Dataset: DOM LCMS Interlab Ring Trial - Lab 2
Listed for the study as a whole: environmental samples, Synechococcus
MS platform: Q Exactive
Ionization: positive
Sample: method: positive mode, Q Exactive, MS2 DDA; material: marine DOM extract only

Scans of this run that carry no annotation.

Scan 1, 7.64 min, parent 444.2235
10-100% | 83.049, 95.086, 97.065, 99.044, 109.065, 109.102, 121.101, 123.080, 155.071, 163.075, 167.070, 169.086, 181.086, 243.102, 257.117, 261.112, 275.128, 285.112, 289.144, 299.129, 303.124, 317.139, 317.175, 321.134, 335.150, 345.133, 349.165, 353.160, 363.144, 367.177, 377.155, 377.202, 395.170, 409.182, 427.199, 444.218

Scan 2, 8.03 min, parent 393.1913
10-100% | 95.049, 95.086, 97.065, 99.044, 107.086, 109.065, 109.102, 119.086, 121.101, 123.081, 135.080, 161.096, 171.117, 173.096, 177.091, 213.127, 227.107, 227.143, 241.124, 255.138, 259.133, 269.117, 273.148, 283.133, 287.165, 297.149, 301.144, 315.159, 319.155, 329.139, 333.170, 343.154, 361.165, 375.174, 375.221, 393.188

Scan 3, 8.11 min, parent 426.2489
10-100% | 95.086, 97.065, 99.044, 107.086, 123.081, 151.097, 179.107, 229.123, 243.139, 257.117, 271.133, 271.165, 285.112, 287.127, 289.143, 299.128, 299.164, 313.180, 317.138, 317.175, 327.160, 331.158, 331.186, 335.186, 345.133, 345.170, 349.164, 349.202, 359.148, 359.186, 377.159, 377.197, 391.167, 391.218, 409.177, 409.223

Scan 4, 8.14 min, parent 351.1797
10-100% | 123.081, 273.149, 291.160, 319.155, 351.178
0-10% | 59.049, 69.070, 81.070, 95.086, 107.086, 109.065, 109.102, 119.086, 121.101, 133.101, 135.080, 137.096, 149.096, 157.101, 171.117, 187.112, 199.111, 203.107, 213.128, 217.122, 231.102, 231.138, 241.123, 245.117, 245.154, 259.132, 277.144, 301.144, 301.180, 333.170, 333.207

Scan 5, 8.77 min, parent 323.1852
10-100% | 69.070, 81.070, 93.070, 95.086, 107.086, 109.065, 109.101, 111.081, 113.060, 119.086, 121.101, 123.080, 123.117, 133.101, 135.080, 135.117, 137.096, 149.096, 149.133, 151.112, 159.117, 175.112, 177.128, 245.154, 245.191, 263.165, 263.201, 273.152, 273.185, 277.181, 277.217, 287.201, 291.160, 291.196, 305.212, 323.184

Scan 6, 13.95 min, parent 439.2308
10-100% | 267.121, 381.190, 439.233
0-10% | 63.926, 69.070, 95.086, 97.065, 99.045, 107.086, 109.065, 123.042, 123.080, 148.194, 155.011, 160.064, 169.087, 195.100, 209.077, 225.780, 237.111, 242.781, 285.242, 293.135, 295.151, 383.796
